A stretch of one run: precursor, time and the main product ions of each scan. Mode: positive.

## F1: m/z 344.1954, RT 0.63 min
59.0636,35|85.0290,15|98.9853,26|153.0689,6|174.9920,19|201.0534,11|250.9983,20|285.2095,10|286.1434,29|291.2300,6|327.0076,54|327.0787,100|327.2060,9|344.1981,53

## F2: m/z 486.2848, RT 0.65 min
55.0573,1|83.0878,2|100.1133,26|105.0711,2|121.0651,1|267.1223,1|387.1813,10|433.3387,1|441.2090,1|469.3490,1|484.7358,1|486.2856,100

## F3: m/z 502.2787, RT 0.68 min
88.0769,16|88.1136,11|119.0862,7|135.0799,1|281.1392,1|415.2127,15|502.2833,100

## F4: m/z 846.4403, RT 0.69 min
119.0859,10|135.0811,3|281.1403,6|397.2021,1|415.2112,100|432.2374,46|846.4401,34

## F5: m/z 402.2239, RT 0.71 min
70.0677,5|74.1019,2|88.0769,100|88.1126,98|100.1135,11|119.0473,5|119.0875,2|133.1028,3|167.1037,2|265.1093,5|295.1028,6|385.1823,7|402.2248,8

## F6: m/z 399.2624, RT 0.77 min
88.1136,29|100.1135,10|101.1153,6|143.0098,5|169.0653,13|197.0569,5|199.0758,29|213.0516,5|227.0705,35|256.9639,15|299.1625,40|312.1603,100|338.9686,56|381.3263,6

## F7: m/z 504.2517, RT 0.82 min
100.1120,25|228.2658,12|253.9770,4|295.9805,8|318.2756,3|383.9679,30|407.3344,8|417.2200,5|423.3309,4|424.3552,3|424.3675,6|443.9884,32|469.3435,4|504.2552,100

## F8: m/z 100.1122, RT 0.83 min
53.0413,5|55.0583,100|83.0880,73|100.1144,61

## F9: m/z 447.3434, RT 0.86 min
100.1116,11|149.0154,6|305.2410,4|309.0006,4|348.2050,4|353.1926,4|364.2069,5|365.0247,4|365.1327,65|387.3282,12|401.3425,16|411.3278,11|429.3385,34|447.3447,100

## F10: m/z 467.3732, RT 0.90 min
100.1144,6|279.2361,9|333.2766,15|350.3010,10|368.3105,19|371.3294,9|385.3488,9|403.3548,33|413.3362,19|431.3496,100|432.3284,8|449.3359,6|449.3625,49|467.3676,80

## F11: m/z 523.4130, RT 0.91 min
59.0635,31|100.1150,5|119.0518,7|230.2519,4|265.1138,6|348.2888,7|365.1406,21|386.1642,7|393.0836,7|450.1523,12|487.3426,16|506.2255,67|506.2503,8|523.4126,100

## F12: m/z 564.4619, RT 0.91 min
83.0853,1|100.1138,21|104.1085,2|146.9791,2|385.2976,2|429.3271,1|447.3431,2|465.3629,3|504.2937,3|505.2317,22|528.2928,1|528.3252,2|547.3831,1|564.4600,100

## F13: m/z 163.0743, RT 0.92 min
51.0267,9|77.0402,47|89.0617,4|91.0567,3|102.9703,3|105.0344,100|117.0731,1|146.0975,2|163.0741,97

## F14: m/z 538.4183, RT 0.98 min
100.1135,93|135.0221,26|331.2623,17|439.3492,39|449.3249,23|457.3583,17|467.3638,25|475.3870,39|485.3637,87|502.4062,38|503.3892,100|503.4292,18|520.4084,56|521.2026,25

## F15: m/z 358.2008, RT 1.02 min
91.0554,9|100.1132,2|149.0241,15|167.0817,1|205.0894,7|229.0511,3|239.0682,3|256.9664,11|309.2094,2|309.2411,2|313.1435,34|341.0934,34|341.2526,1|358.2029,100

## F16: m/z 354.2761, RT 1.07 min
88.0768,14|88.1135,100|98.9856,7|155.0457,3|211.1093,4|267.1715,11|354.2756,52

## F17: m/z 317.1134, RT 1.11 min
86.0984,3|98.9785,4|196.9142,9|256.9645,38|282.2541,12|317.1166,100

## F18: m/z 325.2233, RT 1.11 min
59.0636,90|84.0837,7|88.1141,8|149.0288,16|181.0610,7|208.1682,13|223.1123,8|238.1529,8|265.1475,50|280.1729,12|307.2836,28|308.1997,13|308.2509,13|325.2255,100

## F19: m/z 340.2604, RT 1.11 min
74.0990,100|100.1110,3|101.1169,2|102.1349,2|149.0193,3|211.1045,2|213.1210,2|267.1679,7|280.2043,4|305.2459,11|323.1891,6|340.2589,75

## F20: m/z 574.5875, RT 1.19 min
256.2999,100|257.3030,15|258.3065,2|270.3141,1|271.3202,1|574.5892,40

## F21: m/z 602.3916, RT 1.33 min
104.1078,3|184.0728,9|486.2844,2|526.3327,5|542.3159,3|544.3397,100|602.3906,14

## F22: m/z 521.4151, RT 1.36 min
86.0982,5|104.1083,26|105.1116,7|125.0002,7|166.0635,2|184.0737,100|185.0765,33|258.1097,3|338.2774,5|444.2590,3|503.3330,64|519.6834,4

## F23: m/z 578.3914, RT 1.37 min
104.1070,3|184.0733,11|502.3302,6|520.3397,100|578.3921,16

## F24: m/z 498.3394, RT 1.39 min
86.0974,2|100.1122,1|124.9984,2|127.0050,1|184.0739,38|185.0773,17|186.0778,17|295.1978,1|372.9773,2|399.2485,4|399.2665,1|463.3394,1|480.3273,1|498.3456,100

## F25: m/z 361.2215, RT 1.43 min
111.0084,16|129.0186,79|139.0042,15|157.0122,7|163.0782,4|164.0801,6|185.0819,100|240.9843,13|259.1563,57|287.1485,9|301.0442,7|301.2043,15|302.2153,3|361.2264,46

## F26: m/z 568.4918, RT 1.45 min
83.0879,2|100.1132,35|104.1077,6|146.9828,4|184.0742,5|363.2888,4|415.3583,2|433.3671,4|469.3867,11|508.2792,1|508.3391,4|509.2607,70|550.3279,3|568.4921,100

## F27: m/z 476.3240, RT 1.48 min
74.0983,52|133.0950,1|185.0848,1|285.2467,2|355.0737,1|364.1831,1|393.1715,1|393.2155,1|403.2203,1|416.3152,2|441.2985,2|441.3356,1|459.2762,7|476.3192,100

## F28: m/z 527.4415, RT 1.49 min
59.0633,21|104.1116,3|184.0726,4|466.2506,6|478.3370,3|492.3365,4|492.3600,4|492.3947,4|496.3407,4|502.2462,4|502.3378,4|510.3199,13|510.4020,7|527.4395,100

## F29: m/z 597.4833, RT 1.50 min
59.0631,8|104.1091,6|184.0717,16|185.0737,5|186.0770,3|478.3279,5|479.3272,3|496.3390,78|497.3398,40|498.3446,100|518.3243,3|535.2875,24|567.3060,4|597.4776,63

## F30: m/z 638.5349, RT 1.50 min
83.0880,1|100.1128,18|184.0730,8|459.2516,1|478.2578,1|496.3397,4|521.4092,2|534.2843,12|539.4376,2|560.3654,1|578.3268,2|578.3776,6|580.3590,2|638.5319,100

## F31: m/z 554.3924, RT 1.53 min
104.1082,3|184.0738,14|478.3300,7|496.3399,100|554.3910,13

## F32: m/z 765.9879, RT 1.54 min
104.1075,2|256.3026,5|313.2782,1|459.2463,27|518.3199,100|519.3347,2|534.2820,2|534.3099,2|765.9819,23

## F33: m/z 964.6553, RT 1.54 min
459.2505,7|496.3401,11|518.3209,100|964.6606,21

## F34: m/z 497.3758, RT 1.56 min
86.0984,5|87.1016,1|104.1083,23|105.1113,7|125.0002,8|166.0635,2|184.0737,100|185.0768,35|258.1100,2|313.2745,2|314.2779,7|420.2601,3|479.3329,58|495.7612,3

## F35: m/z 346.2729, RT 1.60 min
98.9842,33|115.1236,11|174.9941,20|176.9899,10|214.0513,11|250.9984,15|252.9955,15|258.0390,6|284.0233,20|302.0251,18|328.0144,8|329.0074,75|329.0868,15|346.2740,100

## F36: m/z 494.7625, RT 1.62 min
100.1110,14|135.1157,16|184.0736,39|184.0876,25|256.3024,100|257.3141,6|313.2778,25|375.1933,13|459.3351,15|463.7681,30|464.2744,7|473.2737,23|477.3632,23|478.3335,53

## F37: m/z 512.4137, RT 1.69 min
89.0616,4|133.0861,8|177.1137,4|184.0735,26|185.0758,12|186.0786,8|327.2029,14|431.3897,3|441.3739,7|459.3844,8|477.3931,16|494.3503,4|495.3966,57|512.4164,100

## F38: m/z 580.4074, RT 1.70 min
104.1075,2|184.0736,13|504.3445,7|522.3563,100|580.4067,20

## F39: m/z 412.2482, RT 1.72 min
55.0586,2|59.0623,2|83.0869,7|100.1131,100|184.0711,2|212.1268,1|293.1849,3|325.2837,5|352.2155,3|359.2905,3|377.3044,3|395.2186,1|395.3219,3|412.2490,76

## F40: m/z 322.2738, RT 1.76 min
100.1114,5|107.0874,4|147.0440,4|151.0935,4|161.1379,3|197.1085,6|221.1547,9|239.1518,25|269.2364,13|280.2121,3|305.2382,3|305.2508,6|305.2657,7|322.2780,100

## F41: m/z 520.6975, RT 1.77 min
81.0710,7|100.1130,29|104.1062,15|124.9982,21|184.0724,100|457.1815,10|461.2497,10|461.2692,24|462.3429,14|466.3774,17|502.3318,11|502.3987,74|503.3715,7|503.4063,27

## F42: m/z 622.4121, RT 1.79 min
100.1132,1|125.0013,1|184.0731,24|341.1884,1|342.1895,1|496.3282,1|504.2809,1|505.3392,1|522.3557,6|523.3583,19|560.3033,2|563.2704,1|622.4085,100

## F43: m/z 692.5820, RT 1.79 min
83.0869,1|100.1129,13|184.0725,3|544.3333,1|552.3193,9|552.8221,1|557.4546,2|575.4634,3|593.4882,1|632.4295,2|634.4036,5|659.2021,1|674.4319,2|692.5826,100

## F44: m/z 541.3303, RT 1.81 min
104.1072,8|184.0722,9|263.2319,8|281.2489,15|393.1592,11|437.1963,8|457.2067,7|460.4000,9|483.3596,20|496.4137,9|504.3465,11|505.4257,18|523.4299,36|541.3308,100

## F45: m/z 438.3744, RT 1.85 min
89.0624,6|100.1158,4|133.0879,6|172.1170,5|239.1516,17|266.2866,24|284.2985,6|319.1924,100|320.2019,8|375.3233,5|378.2349,40|420.2859,14|421.3522,36|438.3786,44

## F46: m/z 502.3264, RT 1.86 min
86.0961,1|100.1140,2|104.1081,3|195.0038,1|339.2894,2|403.1057,1|441.2360,4|443.2514,36|459.2508,16|484.2755,1|485.4151,1|502.3231,100

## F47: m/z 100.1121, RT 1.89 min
53.0426,5|54.8911,1|55.0583,100|83.0878,65|100.1142,51

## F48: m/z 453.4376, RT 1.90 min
62.9809,5|100.1135,50|101.1174,5|336.3269,35|353.3240,6|354.1855,5|354.3205,10|390.3453,4|417.3738,5|418.3511,6|435.3322,4|435.3608,9|436.3517,4|453.4430,100

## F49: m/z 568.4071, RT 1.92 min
104.1076,2|184.0731,12|492.3443,7|510.3553,100|568.4082,13

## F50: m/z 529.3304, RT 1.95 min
104.1085,8|162.9455,2|240.0977,1|316.9507,1|327.2877,3|433.2076,2|445.2061,4|490.7773,1|492.2816,2|492.3455,14|499.7950,6|510.3548,1|527.6390,1|529.3291,100

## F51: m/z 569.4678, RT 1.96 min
104.1076,2|184.0737,10|185.0766,2|493.3473,6|510.3557,11|511.3586,100

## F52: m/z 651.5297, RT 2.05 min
59.0629,11|125.0015,1|184.0735,31|185.0761,5|564.4191,1|591.2955,3|591.3873,1|593.4965,1|651.5291,100

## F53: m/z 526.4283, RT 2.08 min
89.0605,4|100.1133,6|124.9992,4|133.0864,6|177.1120,4|184.0734,100|185.0756,45|186.0782,31|327.2079,9|466.1789,4|491.3404,4|508.3637,11|509.4066,35|526.4314,93

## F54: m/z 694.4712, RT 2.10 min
83.0869,1|100.1132,17|184.0735,17|405.3740,1|559.4756,1|574.4180,2|577.4756,4|579.5328,12|595.4963,2|616.1772,1|634.1622,1|634.4409,6|636.4296,4|694.4638,100

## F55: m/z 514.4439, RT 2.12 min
100.1168,27|321.1435,14|383.2880,15|415.2224,52|433.4008,89|437.4006,16|443.3882,73|451.4202,16|454.1931,85|455.3046,70|461.4027,100|479.4013,43|497.4147,46|497.4337,54

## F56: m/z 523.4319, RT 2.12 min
100.1141,9|104.1111,24|184.0735,100|185.0746,21|325.2553,7|339.2855,7|385.3008,8|459.4185,8|463.3071,11|469.3970,14|487.4085,9|505.3336,13|505.3512,24|505.4208,76

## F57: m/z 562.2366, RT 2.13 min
88.0763,15|100.1141,92|104.1088,8|162.9519,60|441.2088,13|502.2538,9|502.2845,27|503.2447,14|503.2577,94|545.4593,38|562.2407,100

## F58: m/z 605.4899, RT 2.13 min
59.0634,8|184.0704,6|349.1898,2|485.3308,5|506.3144,4|545.2862,3|545.3188,11|545.3521,3|547.3571,9|547.3926,4|575.3434,2|588.4418,4|588.4768,5|605.4855,100

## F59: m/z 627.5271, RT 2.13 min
59.0627,13|280.2376,5|294.2119,4|507.2766,2|567.2521,3|567.3295,5|569.4079,6|591.3924,3|592.4525,6|592.5033,3|593.4587,3|595.4618,5|610.4854,3|627.5272,100

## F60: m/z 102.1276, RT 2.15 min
55.0566,2|57.0752,1|58.0678,8|60.0479,100|60.0844,16|74.0985,6|102.1295,90

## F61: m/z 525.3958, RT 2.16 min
86.0983,2|125.0006,3|184.0739,100|185.0765,26|198.0906,4|199.0907,1|342.3101,1|507.3662,10

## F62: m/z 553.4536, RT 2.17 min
59.0623,12|295.1918,8|296.1971,17|297.1890,11|297.2010,5|297.2162,3|454.3572,10|493.3066,12|493.3479,3|495.3547,6|535.4414,5|536.4053,11|536.4388,12|553.4478,100

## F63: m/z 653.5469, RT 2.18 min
59.0635,14|184.0754,3|185.0763,2|295.1920,8|296.2022,6|551.4426,2|552.4372,13|593.4039,4|594.3129,2|612.4584,2|612.4857,2|617.4669,1|635.4323,3|653.5438,100

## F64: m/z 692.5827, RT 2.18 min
100.1129,12|184.0736,3|279.2364,2|378.3471,2|413.2674,1|414.2656,2|575.4592,3|593.4818,3|632.3736,1|632.4251,1|634.4399,2|656.4254,2|690.3952,2|692.5789,100

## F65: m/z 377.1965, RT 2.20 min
196.9156,2|256.9646,8|256.9785,3|264.1326,2|294.1195,1|295.1928,22|295.2255,2|317.1840,15|336.2250,7|377.1995,100

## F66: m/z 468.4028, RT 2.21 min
100.1132,10|133.0840,6|177.1530,5|283.1738,29|307.2660,7|321.2835,5|389.3487,6|391.3585,18|397.3451,18|405.3759,37|415.3589,92|433.3687,95|451.3725,46|468.3978,100

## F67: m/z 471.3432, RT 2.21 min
100.1089,2|171.1381,3|308.1564,1|310.1711,36|351.1964,11|370.1924,4|411.1113,2|411.1929,2|411.2214,2|411.2553,8|418.3748,2|436.3869,2|469.8286,2|471.3415,100

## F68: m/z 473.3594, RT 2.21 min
59.0669,2|295.1938,12|353.1561,6|353.1833,1|353.2031,1|353.2336,2|354.2349,1|355.2230,6|377.1937,4|377.2203,1|413.2231,2|413.2668,11|455.3326,1|473.3602,100

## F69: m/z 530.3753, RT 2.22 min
86.0993,2|100.1134,2|161.0203,1|274.2762,6|341.3056,9|347.3134,4|389.2696,1|427.2699,2|445.3305,1|471.1129,2|471.2886,13|471.3096,21|495.3344,1|530.3779,100

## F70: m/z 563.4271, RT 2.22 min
100.1086,1|104.1049,1|162.9535,2|283.1893,9|301.2049,2|339.2529,5|459.2357,2|464.3101,2|503.2641,1|504.2563,14|528.4084,2|545.4308,3|546.4251,2|563.4269,100

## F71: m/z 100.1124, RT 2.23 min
53.0421,3|54.8913,1|55.0581,100|83.0876,71|100.1142,56

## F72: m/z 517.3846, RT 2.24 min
219.1354,2|237.1471,15|239.1575,4|293.2086,3|295.1864,3|301.2053,5|321.2422,5|351.1619,2|369.1589,3|397.2740,2|411.2181,2|418.2068,2|457.2464,2|517.3839,100

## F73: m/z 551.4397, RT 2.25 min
59.0645,7|184.0756,14|185.0748,4|295.1955,30|298.3105,2|452.1872,7|452.3192,4|487.2797,4|491.2445,9|491.3368,3|506.3493,7|507.3598,4|533.4782,3|551.4445,100

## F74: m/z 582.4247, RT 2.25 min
104.1083,2|184.0732,12|506.3587,7|524.3708,100|582.4249,14

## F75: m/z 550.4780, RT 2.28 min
100.1123,13|124.9983,2|171.0982,2|184.0727,100|385.3456,2|401.2801,2|433.3561,3|490.2707,4|491.2791,6|515.4113,2|532.3726,5|532.4435,2|533.2939,2|550.4784,36

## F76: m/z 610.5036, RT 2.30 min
100.1150,3|184.0738,7|277.2180,4|279.2318,29|295.2275,5|389.3382,5|391.3522,4|403.3591,20|463.3416,4|539.4497,4|557.4573,38|575.4658,100|593.4779,76|610.4986,50

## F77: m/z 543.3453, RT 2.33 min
86.0984,1|104.1080,6|162.9515,1|240.0953,1|323.2227,1|341.3054,2|447.2937,2|459.2147,6|472.4291,1|506.2999,2|506.3629,12|513.8085,5|524.3679,1|543.3438,100

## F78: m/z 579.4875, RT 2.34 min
59.0616,3|135.1227,3|393.3614,4|407.3673,4|435.3768,4|524.3509,5|525.3650,9|543.4374,3|543.4686,8|544.4809,3|547.8453,3|561.3130,3|561.4867,33|579.4908,100

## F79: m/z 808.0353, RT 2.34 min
104.1065,2|487.2762,21|546.3524,100|547.3622,3|808.0295,24

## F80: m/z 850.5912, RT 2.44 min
104.1070,1|465.2353,11|487.2788,8|546.3521,38|568.3331,6|667.4363,1|667.4568,1|790.4752,1|791.4453,7|832.5034,1|850.5847,100

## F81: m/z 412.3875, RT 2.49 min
55.0562,2|59.0636,5|83.0877,8|88.1125,2|100.1129,100|267.2363,1|313.2477,2|325.1826,2|325.2903,3|327.2322,2|371.2228,2|377.3400,3|395.2905,2|412.3865,31

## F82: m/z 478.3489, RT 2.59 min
88.0766,64|88.1132,100|100.1125,4|149.0241,2|296.1392,2|337.2726,2|391.2855,4|393.2350,2|418.1696,2|418.1964,4|443.3488,2|460.3758,3|461.2923,2|478.3537,95

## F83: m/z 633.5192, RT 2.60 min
59.0629,14|353.1947,1|355.2170,3|498.1321,1|513.3200,1|534.3330,1|534.3701,1|573.2608,1|573.4095,1|615.1741,1|615.4196,1|616.1632,1|633.5165,100

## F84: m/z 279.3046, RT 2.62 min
88.1153,7|98.9764,100|121.0290,4|149.0240,98|158.0096,4|158.9964,63|159.0325,69|171.0372,4|173.0493,6|201.0464,83|205.0841,9|219.0156,9|219.0543,30|219.0933,13

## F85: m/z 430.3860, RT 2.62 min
83.0862,2|88.0761,3|88.1123,2|100.1130,12|310.2092,8|311.2938,59|313.1729,2|325.3135,5|349.3445,3|367.3546,13|370.2693,2|381.2998,3|395.3564,10|430.3889,100

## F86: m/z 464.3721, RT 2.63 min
74.0978,45|84.0819,2|88.1133,4|100.1107,17|127.0827,2|171.1355,2|184.0781,8|381.1767,15|401.3432,45|404.2138,28|446.3616,4|464.3789,100

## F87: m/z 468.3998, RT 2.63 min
89.0604,6|100.1146,7|133.0835,9|263.2400,6|279.2376,10|283.1765,36|348.2268,22|397.3463,7|405.3752,35|408.2549,8|415.3566,54|433.3685,67|451.3783,46|468.3937,100

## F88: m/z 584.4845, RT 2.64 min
88.0780,18|100.1143,4|199.1701,6|217.1781,10|295.2244,4|297.1311,4|371.2287,4|464.3081,5|497.4105,5|521.4608,8|549.4387,11|567.4463,14|567.4778,4|584.4925,100

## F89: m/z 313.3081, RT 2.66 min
65.0416,4|81.0689,2|88.0767,4|91.0560,74|100.1115,4|123.1125,2|149.0233,100|155.0847,2|205.0872,37|239.0783,4|239.0859,3|239.1497,4|295.2944,10|295.3135,4

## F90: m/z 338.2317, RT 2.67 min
88.1105,13|100.1134,100|101.0646,14|142.0949,13|170.0807,28|194.0924,10|237.1182,22|238.1560,22|239.1350,11|239.1444,65|239.1656,11|255.1010,23|279.1265,53|296.1998,46

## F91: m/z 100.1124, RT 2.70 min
53.0417,5|55.0578,100|83.0876,72|100.1148,58

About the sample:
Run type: pooled QC
Method: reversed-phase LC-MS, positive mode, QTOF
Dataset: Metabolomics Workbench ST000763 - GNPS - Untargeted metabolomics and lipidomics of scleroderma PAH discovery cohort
